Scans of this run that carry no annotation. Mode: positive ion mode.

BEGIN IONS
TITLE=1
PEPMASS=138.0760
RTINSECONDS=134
110.072 100
98.962 35
83.061 24
123.043 20
69.045 17
109.040 16
98.985 14
122.025 11
111.056 9
100.959 9
94.030 7
111.073 6
96.963 5
122.062 5
112.040 5
120.047 4
111.043 3
97.039 3
END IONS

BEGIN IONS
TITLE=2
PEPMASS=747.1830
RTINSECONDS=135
289.071 100
305.066 82
287.056 71
139.041 50
425.087 45
275.056 36
443.098 32
409.092 31
127.040 31
247.059 29
427.101 29
151.040 29
301.071 24
317.067 22
290.074 17
123.045 16
271.060 16
579.112 16
END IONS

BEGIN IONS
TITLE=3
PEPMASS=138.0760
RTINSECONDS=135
110.071 100
98.962 59
98.984 29
123.044 22
83.061 20
69.044 19
100.956 12
109.039 10
111.045 10
122.035 9
97.971 7
111.056 7
96.960 6
86.006 6
111.071 6
110.017 6
121.030 6
121.974 5
END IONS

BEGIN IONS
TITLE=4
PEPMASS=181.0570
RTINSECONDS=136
97.969 100
141.960 44
98.967 28
113.963 11
100.958 10
98.980 8
56.942 7
139.960 6
165.020 6
100.931 6
123.047 6
163.040 5
100.040 5
138.998 5
95.977 5
140.964 4
164.072 4
136.078 4
END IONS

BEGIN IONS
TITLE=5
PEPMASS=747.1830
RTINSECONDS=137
287.055 100
305.065 79
425.087 68
443.096 62
127.040 49
317.067 47
275.055 43
123.044 36
263.056 26
409.092 26
579.115 24
179.035 24
139.039 23
288.058 20
299.054 19
289.068 17
426.088 17
151.040 17
END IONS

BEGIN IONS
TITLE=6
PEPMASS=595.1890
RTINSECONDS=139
457.113 100
433.114 63
559.144 39
577.156 36
427.102 35
541.133 34
439.101 31
409.092 31
379.083 31
499.123 30
475.123 30
458.117 27
511.125 27
415.102 25
313.072 24
523.125 23
421.090 20
434.115 20
END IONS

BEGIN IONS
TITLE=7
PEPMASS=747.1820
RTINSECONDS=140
287.052 100
289.069 90
139.039 73
443.099 62
305.068 61
425.084 60
301.070 45
163.039 41
195.090 36
427.103 36
290.074 32
317.064 31
575.152 29
179.039 29
747.173 27
123.047 25
127.041 25
427.078 23
END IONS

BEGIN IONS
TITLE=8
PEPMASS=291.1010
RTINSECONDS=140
139.040 100
123.045 38
165.055 19
147.045 17
207.066 15
231.064 9
277.072 7
140.042 6
151.041 4
163.041 4
124.048 3
249.078 3
169.052 3
259.061 3
189.057 2
END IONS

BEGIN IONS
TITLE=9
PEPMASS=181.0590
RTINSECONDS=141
97.969 100
141.960 51
98.963 14
95.972 9
165.019 8
100.933 7
113.965 7
140.965 7
56.942 7
163.040 7
98.973 6
100.958 6
135.093 4
99.971 4
153.059 4
139.966 4
163.087 3
157.066 3
END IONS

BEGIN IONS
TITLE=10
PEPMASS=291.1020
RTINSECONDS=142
139.040 100
123.045 44
165.055 21
147.045 16
207.066 15
140.043 8
139.074 5
124.048 4
151.040 3
169.050 3
273.076 3
249.076 3
163.039 2
166.058 2
161.060 2
179.071 2
208.069 2
END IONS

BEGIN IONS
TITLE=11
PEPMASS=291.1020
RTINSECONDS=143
139.040 100
123.045 43
165.056 21
147.045 16
207.066 15
140.043 8
139.074 5
124.048 4
151.039 3
169.050 3
249.076 3
273.077 3
163.040 2
161.060 2
179.071 2
166.059 2
END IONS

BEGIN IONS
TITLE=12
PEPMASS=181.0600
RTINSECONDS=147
97.969 100
141.959 41
163.041 28
98.962 16
100.932 10
113.967 8
165.019 8
181.062 7
135.050 7
95.975 5
107.049 5
139.037 5
98.973 5
100.958 5
145.028 4
142.960 4
163.075 4
139.965 4
END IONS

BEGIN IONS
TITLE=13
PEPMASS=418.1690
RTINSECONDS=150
250.108 100
400.139 24
262.107 20
205.051 15
251.111 15
327.087 12
274.108 7
355.081 7
401.144 6
139.040 6
229.050 5
263.111 4
177.056 3
217.052 3
328.090 3
206.052 2
252.113 2
END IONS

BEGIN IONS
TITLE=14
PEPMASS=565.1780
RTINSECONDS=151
427.103 100
511.124 82
529.134 72
409.092 72
547.145 59
499.123 44
481.113 44
379.081 34
457.111 32
445.111 32
469.113 31
493.113 28
397.092 27
512.127 26
428.106 25
530.137 22
391.081 19
410.095 19
END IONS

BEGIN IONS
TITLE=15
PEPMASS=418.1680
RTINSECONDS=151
250.108 100
205.050 15
400.139 14
251.111 14
262.107 10
327.087 7
355.081 4
401.143 4
274.105 3
139.040 3
177.055 3
END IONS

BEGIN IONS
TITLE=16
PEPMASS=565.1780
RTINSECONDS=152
427.102 100
511.124 71
409.092 68
529.134 52
547.144 37
481.114 34
499.123 32
428.105 28
379.081 23
512.127 21
410.094 17
391.081 17
530.137 16
445.110 15
493.113 14
475.115 14
457.112 12
548.147 11
END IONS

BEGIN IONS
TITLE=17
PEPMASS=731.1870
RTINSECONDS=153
409.092 100
289.071 75
301.071 47
127.040 42
247.061 41
275.055 39
123.045 39
427.105 33
287.055 28
271.061 26
579.114 23
163.040 23
139.039 21
273.076 19
410.093 18
290.073 14
151.040 14
443.097 14
END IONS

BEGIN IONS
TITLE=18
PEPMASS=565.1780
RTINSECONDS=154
427.102 100
511.123 78
409.093 70
529.134 60
547.144 45
499.124 41
379.081 41
481.113 37
457.112 27
512.127 25
493.111 25
397.092 25
428.106 24
445.112 23
469.112 23
391.080 20
530.136 20
410.095 18
END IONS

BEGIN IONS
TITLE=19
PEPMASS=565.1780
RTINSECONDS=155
529.135 100
511.123 91
547.146 84
427.103 80
469.113 74
397.092 72
409.092 69
457.113 66
499.124 65
445.113 61
481.113 54
379.082 49
493.113 49
451.102 39
530.138 32
415.102 29
512.129 27
548.147 27
END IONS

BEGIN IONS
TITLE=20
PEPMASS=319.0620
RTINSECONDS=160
153.020 100
273.041 98
139.040 94
163.075 61
241.046 52
163.039 44
151.040 33
225.107 33
263.100 31
283.057 29
301.034 29
305.130 28
305.071 27
301.074 26
86.092 23
251.040 23
158.083 22
227.039 22
END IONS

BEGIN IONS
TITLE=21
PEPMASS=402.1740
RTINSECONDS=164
250.108 100
384.145 23
262.108 20
205.049 20
251.111 18
311.091 11
339.086 6
274.105 6
385.147 5
123.044 5
229.053 4
263.110 4
177.056 4
217.050 3
252.110 2
153.021 2
137.060 2
357.097 2
END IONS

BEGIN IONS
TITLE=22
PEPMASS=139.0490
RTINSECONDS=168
102.014 100
98.961 82
98.984 76
111.044 55
100.957 36
121.029 30
80.974 18
109.030 17
65.039 14
93.035 12
86.008 12
115.055 11
60.986 11
83.052 10
97.970 9
109.020 8
68.997 8
120.024 6
END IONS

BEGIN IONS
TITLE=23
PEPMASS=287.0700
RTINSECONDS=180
139.039 100
153.018 13
205.051 12
163.038 10
196.131 8
158.081 8
123.045 8
140.044 7
121.029 6
151.040 6
179.070 4
206.940 4
231.066 4
241.050 4
164.043 3
271.059 3
242.140 3
179.033 2
END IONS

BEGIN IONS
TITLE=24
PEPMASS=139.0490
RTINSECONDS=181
102.013 100
98.961 89
98.986 85
121.031 48
111.046 24
100.956 23
86.004 18
80.974 18
110.071 14
83.049 14
65.039 14
69.000 12
95.046 8
80.944 7
67.053 7
125.021 6
84.055 6
97.971 6
END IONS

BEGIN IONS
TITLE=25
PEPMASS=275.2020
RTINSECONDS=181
139.040 100
202.123 91
201.139 46
258.161 41
219.150 38
129.103 34
131.050 32
244.145 29
231.065 23
193.930 15
128.120 14
203.123 13
114.103 12
115.087 10
151.040 10
144.082 10
140.042 9
259.061 8
END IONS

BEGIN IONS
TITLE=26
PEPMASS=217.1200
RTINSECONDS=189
155.071 100
173.082 67
111.045 53
83.050 10
156.075 10
101.060 9
174.086 8
199.098 8
127.076 5
89.060 5
129.055 3
112.049 3
136.933 3
87.045 2
113.061 2
177.091 2
END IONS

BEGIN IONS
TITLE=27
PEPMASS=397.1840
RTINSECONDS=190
273.113 100
137.062 41
351.124 32
379.155 26
354.147 25
274.117 25
243.104 20
215.108 15
355.152 15
349.141 14
335.129 13
336.130 13
353.141 12
352.126 12
213.092 12
356.027 10
339.967 9
357.978 9
END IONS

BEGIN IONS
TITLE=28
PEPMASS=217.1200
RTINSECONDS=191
177.092 100
155.071 31
173.081 20
111.044 19
136.931 8
156.076 4
189.091 3
83.049 3
175.077 3
101.060 3
199.098 3
162.070 3
174.086 2
201.092 2
89.061 2
END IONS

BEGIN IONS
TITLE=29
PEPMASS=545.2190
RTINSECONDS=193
153.019 100
403.103 95
139.039 67
517.096 55
495.123 50
347.071 47
505.039 41
411.105 34
513.138 33
315.055 32
409.095 25
483.129 23
427.108 22
239.091 21
163.042 21
385.088 20
453.073 18
289.066 17
END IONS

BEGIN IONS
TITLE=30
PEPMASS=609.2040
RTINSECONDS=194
301.071 100
463.124 75
464.128 18
302.074 18
303.086 13
465.130 6
303.048 4
129.055 3
85.029 2
304.086 2
END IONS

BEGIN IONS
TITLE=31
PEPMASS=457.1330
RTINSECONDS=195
123.045 100
139.040 63
167.035 46
151.040 15
273.075 14
124.048 8
168.037 5
140.043 5
291.086 4
274.080 2
END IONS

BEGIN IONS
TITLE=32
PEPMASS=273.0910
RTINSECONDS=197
193.931 100
123.045 76
153.020 68
147.045 63
139.039 35
152.906 31
175.921 29
189.055 14
231.065 13
192.959 12
175.109 10
175.912 10
193.958 9
135.048 9
163.038 8
170.914 8
121.067 8
149.920 7
END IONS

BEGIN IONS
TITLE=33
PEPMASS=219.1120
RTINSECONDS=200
136.932 100
134.958 36
189.093 35
119.051 29
177.090 24
178.119 19
178.130 17
203.035 17
163.037 16
118.921 16
135.046 15
135.118 13
174.066 13
161.132 12
175.082 12
205.012 9
95.975 9
142.069 9
END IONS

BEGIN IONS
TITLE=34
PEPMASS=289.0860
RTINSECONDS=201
139.040 100
163.040 24
151.038 11
205.049 10
123.045 9
140.044 7
153.018 7
111.008 6
147.043 4
247.067 4
179.034 4
179.068 4
165.912 3
271.056 3
250.878 3
164.043 3
165.052 3
206.056 2
END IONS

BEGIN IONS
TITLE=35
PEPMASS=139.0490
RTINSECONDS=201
98.985 100
98.962 90
102.015 87
100.958 30
121.029 20
60.987 15
111.046 14
80.975 10
115.057 10
65.042 8
123.043 7
100.927 6
120.027 6
96.962 6
110.069 5
97.966 5
79.025 5
82.014 4
END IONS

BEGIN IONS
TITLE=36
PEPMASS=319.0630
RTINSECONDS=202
167.037 100
139.045 48
165.056 37
153.018 34
279.126 31
273.017 30
55.016 30
140.074 28
147.050 26
217.054 26
168.037 25
199.035 25
289.114 24
116.902 24
179.972 24
277.142 24
265.133 23
109.069 22
END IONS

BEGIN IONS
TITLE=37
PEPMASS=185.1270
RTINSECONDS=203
88.023 100
98.964 86
131.086 84
97.972 77
161.094 66
99.969 65
101.949 64
84.961 54
159.040 51
157.075 49
143.963 47
155.083 45
147.043 43
143.086 42
167.055 42
171.119 41
172.053 39
159.085 39
END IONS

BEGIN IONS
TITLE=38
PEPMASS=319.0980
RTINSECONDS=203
167.035 100
147.045 17
165.056 17
123.046 13
168.038 9
197.045 5
179.034 5
279.057 3
301.071 3
165.018 2
139.040 2
END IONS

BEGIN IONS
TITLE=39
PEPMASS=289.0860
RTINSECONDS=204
139.040 100
205.051 34
163.040 24
140.044 8
179.068 7
165.056 7
271.062 6
123.043 6
247.063 6
111.009 5
151.038 5
147.045 4
206.052 4
251.045 3
151.071 3
209.053 3
229.049 3
164.044 3
END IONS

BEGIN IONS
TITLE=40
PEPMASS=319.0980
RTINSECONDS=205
167.035 100
147.044 28
165.054 19
123.044 13
179.034 12
168.038 9
197.047 7
279.056 6
153.012 5
139.040 5
148.046 4
121.102 4
291.106 3
166.059 3
319.097 3
177.048 3
281.049 3
119.049 3
END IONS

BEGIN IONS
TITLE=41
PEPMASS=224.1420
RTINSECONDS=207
165.056 100
121.066 30
93.071 28
97.969 16
166.059 14
141.960 12
79.055 10
101.951 8
119.050 5
122.070 4
137.966 4
167.072 4
182.965 4
199.074 3
91.054 3
56.941 3
94.075 3
100.116 3
END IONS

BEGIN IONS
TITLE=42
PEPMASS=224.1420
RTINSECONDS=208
165.056 100
93.071 39
121.065 28
97.970 18
141.959 17
101.951 13
79.055 9
166.059 9
137.965 5
182.961 4
163.074 3
113.963 3
119.048 3
58.066 3
141.936 3
91.053 3
60.080 3
122.067 2
END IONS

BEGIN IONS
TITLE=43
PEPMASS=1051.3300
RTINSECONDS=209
309.098 100
303.050 45
147.046 38
310.101 17
441.140 17
279.087 9
145.051 9
304.054 7
291.087 7
455.155 6
163.061 4
85.029 4
148.048 4
442.144 4
311.104 3
129.056 3
279.111 3
127.040 3
END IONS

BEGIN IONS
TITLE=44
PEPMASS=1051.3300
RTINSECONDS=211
309.098 100
303.051 44
147.046 38
310.101 17
441.139 16
279.089 11
145.051 10
291.088 8
304.054 7
455.155 6
85.029 4
163.061 4
442.144 4
129.056 3
148.049 3
311.105 3
165.055 3
279.111 3
END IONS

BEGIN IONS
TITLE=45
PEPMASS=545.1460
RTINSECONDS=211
147.044 100
491.109 42
347.065 34
319.076 28
148.047 15
394.103 14
464.020 11
492.112 11
367.013 10
325.987 9
329.056 9
461.090 7
328.083 7
349.086 6
163.043 5
326.997 5
463.086 5
505.042 5
END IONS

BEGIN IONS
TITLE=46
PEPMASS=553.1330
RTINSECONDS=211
147.045 100
363.032 24
309.097 20
303.053 17
291.018 16
303.019 15
363.070 14
137.060 13
148.048 12
402.089 11
73.029 11
145.052 11
319.075 10
518.015 10
85.029 10
519.017 9
277.002 9
127.038 8
END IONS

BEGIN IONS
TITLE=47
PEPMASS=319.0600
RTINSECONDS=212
283.136 100
151.038 93
153.018 87
291.084 73
163.040 72
152.077 52
281.997 51
257.046 50
195.102 47
214.941 46
301.065 46
219.086 45
123.043 43
219.073 42
259.061 42
303.053 42
291.053 39
181.051 37
END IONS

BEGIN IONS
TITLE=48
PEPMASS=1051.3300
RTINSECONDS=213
309.097 100
303.052 48
147.046 46
441.135 16
310.098 16
145.050 10
279.090 10
304.053 8
291.086 8
85.029 6
455.152 6
127.040 6
442.139 5
129.056 4
147.067 4
97.026 4
193.087 4
456.158 3
END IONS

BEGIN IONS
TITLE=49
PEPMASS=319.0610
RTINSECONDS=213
185.055 100
151.042 87
167.033 76
283.128 75
284.133 68
266.082 68
196.131 66
275.054 66
101.061 61
163.072 60
277.072 58
151.073 54
139.040 53
165.054 51
290.040 51
229.052 49
114.857 48
279.046 47
END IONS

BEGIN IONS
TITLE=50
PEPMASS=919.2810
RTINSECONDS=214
309.097 100
147.045 58
303.050 52
310.101 17
291.087 17
145.050 17
85.029 10
304.052 9
163.061 8
455.156 7
129.055 6
127.039 5
147.068 4
148.049 4
179.057 4
293.102 4
311.103 3
292.090 3
END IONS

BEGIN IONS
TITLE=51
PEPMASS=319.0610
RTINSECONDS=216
167.035 100
165.057 23
147.044 19
123.045 14
259.082 10
179.034 7
168.041 7
181.048 6
151.039 6
139.043 4
209.045 4
305.067 4
301.076 3
197.045 3
291.100 3
166.059 3
219.149 3
148.049 3
END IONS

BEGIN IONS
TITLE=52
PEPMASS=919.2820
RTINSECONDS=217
309.097 100
303.053 53
147.045 44
145.051 24
310.103 18
311.108 15
291.087 13
85.028 11
455.156 11
129.059 8
163.061 6
304.053 6
312.119 5
465.099 5
165.052 4
139.046 4
273.094 4
611.138 4
END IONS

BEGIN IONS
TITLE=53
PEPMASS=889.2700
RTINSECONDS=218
309.098 100
147.045 65
303.050 62
310.101 16
291.086 12
279.088 10
441.140 9
304.055 8
129.056 8
148.048 7
147.067 5
85.029 5
455.158 5
165.056 5
293.101 5
311.101 3
587.197 3
225.075 3
END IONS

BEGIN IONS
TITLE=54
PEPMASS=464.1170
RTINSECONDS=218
147.045 100
303.049 95
313.078 33
304.049 29
340.999 29
389.069 27
401.016 21
329.056 20
290.956 14
340.987 13
341.016 13
85.032 11
139.042 11
163.044 10
389.088 9
391.059 9
343.006 8
274.087 8
END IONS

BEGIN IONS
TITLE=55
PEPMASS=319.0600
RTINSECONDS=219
259.073 100
147.044 79
259.088 75
163.072 74
291.104 55
201.008 51
273.042 44
259.058 40
167.035 36
195.069 35
177.115 35
283.103 34
216.974 34
236.845 33
259.041 33
273.080 32
98.979 31
173.999 31
END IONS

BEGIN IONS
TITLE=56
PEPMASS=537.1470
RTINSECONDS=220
147.046 100
355.155 97
137.060 75
491.107 54
297.111 48
337.143 47
311.126 43
367.154 42
175.076 37
347.067 31
319.074 30
315.122 30
195.102 30
189.092 30
509.215 29
479.208 29
151.075 26
309.111 22
END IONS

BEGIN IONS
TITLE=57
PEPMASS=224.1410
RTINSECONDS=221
165.056 100
93.071 27
121.066 27
101.950 12
97.969 11
166.059 9
79.054 6
141.962 5
167.070 4
91.056 4
60.081 3
119.050 3
182.959 3
58.064 3
137.967 2
138.976 2
94.076 2
END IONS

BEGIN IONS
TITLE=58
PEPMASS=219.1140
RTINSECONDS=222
189.091 100
201.091 38
136.931 36
174.068 25
159.083 25
131.085 19
135.117 18
157.065 14
203.181 11
190.096 10
175.072 9
141.070 9
178.123 9
169.067 8
186.068 8
119.050 8
91.054 7
119.086 7
END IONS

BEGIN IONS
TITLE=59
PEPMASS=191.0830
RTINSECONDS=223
138.067 100
135.044 16
110.072 6
71.953 4
110.953 4
163.069 4
111.970 4
163.114 4
161.059 3
151.057 3
107.049 3
112.960 2
165.091 2
END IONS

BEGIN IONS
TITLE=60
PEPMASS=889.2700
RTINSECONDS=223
147.045 100
303.050 85
309.097 73
304.053 14
279.086 14
310.100 12
148.048 9
291.088 9
129.056 7
165.055 6
261.075 6
85.030 5
455.150 5
293.100 5
441.138 5
147.071 4
611.129 3
243.088 3
END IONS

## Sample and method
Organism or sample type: Camellia sinensis
Study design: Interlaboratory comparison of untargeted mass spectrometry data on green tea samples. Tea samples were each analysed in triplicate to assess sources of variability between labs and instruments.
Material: green tea
Project: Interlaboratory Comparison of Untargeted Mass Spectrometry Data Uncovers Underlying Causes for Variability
